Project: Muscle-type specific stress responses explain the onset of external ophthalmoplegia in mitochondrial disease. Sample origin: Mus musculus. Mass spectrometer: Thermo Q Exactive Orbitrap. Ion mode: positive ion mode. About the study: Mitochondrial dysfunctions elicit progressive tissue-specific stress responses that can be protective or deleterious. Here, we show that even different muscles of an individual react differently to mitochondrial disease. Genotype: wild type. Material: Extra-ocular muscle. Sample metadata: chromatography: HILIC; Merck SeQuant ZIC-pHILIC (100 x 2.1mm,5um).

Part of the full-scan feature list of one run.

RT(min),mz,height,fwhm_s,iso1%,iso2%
6.32,402.193,1.7e5,15,-,-
6.32,237.054,1.5e5,11,-,-
6.32,381.071,1.2e5,16,-,-
6.34,71.049,1.8e6,17,-,-
6.34,276.181,1.7e6,26,13,-
6.34,221.092,5.5e5,14,-,-
6.34,86.060,4.3e5,37,-,-
6.34,311.101,1.7e5,13,-,-
6.34,183.069,1.1e5,9,-,-
6.36,362.086,1.4e6,15,13,-
6.36,203.081,3.3e5,15,-,-
6.36,303.122,2.0e5,26,-,-
6.36,148.133,1.1e5,21,-,-
6.38,83.049,1.2e6,12,-,-
6.38,139.098,6.9e5,20,-,-
6.38,319.096,1.7e5,23,-,-
6.40,384.203,2.7e5,21,-,-
6.40,64.016,1.2e5,37,-,-
6.40,298.097,1.2e5,11,-,-
6.42,248.237,9.2e5,55,-,-
6.42,269.124,2.8e5,15,-,-
6.42,313.176,1.5e5,50,-,-
6.44,161.092,1.1e6,14,-,-
6.44,159.063,5.6e5,16,-,-
6.44,212.118,3.1e5,78,-,-
6.44,159.076,2.8e5,17,-,-
6.44,142.097,1.1e5,11,-,-
6.46,280.138,6.6e5,20,-,-
6.46,254.140,3.1e5,24,-,-
6.46,297.170,2.7e5,34,-,-
6.46,237.114,1.7e5,19,-,-
6.46,261.127,1.2e5,15,-,-
6.48,281.140,1.5e6,34,-,-
6.48,83.049,1.0e6,8,-,-
6.48,222.149,3.6e5,22,-,-
6.48,246.134,3.4e5,24,-,-
6.48,297.131,2.0e5,13,-,-
6.48,253.144,1.1e5,15,-,-
6.50,331.002,2.0e5,24,-,-
6.50,59.073,1.5e5,23,-,-
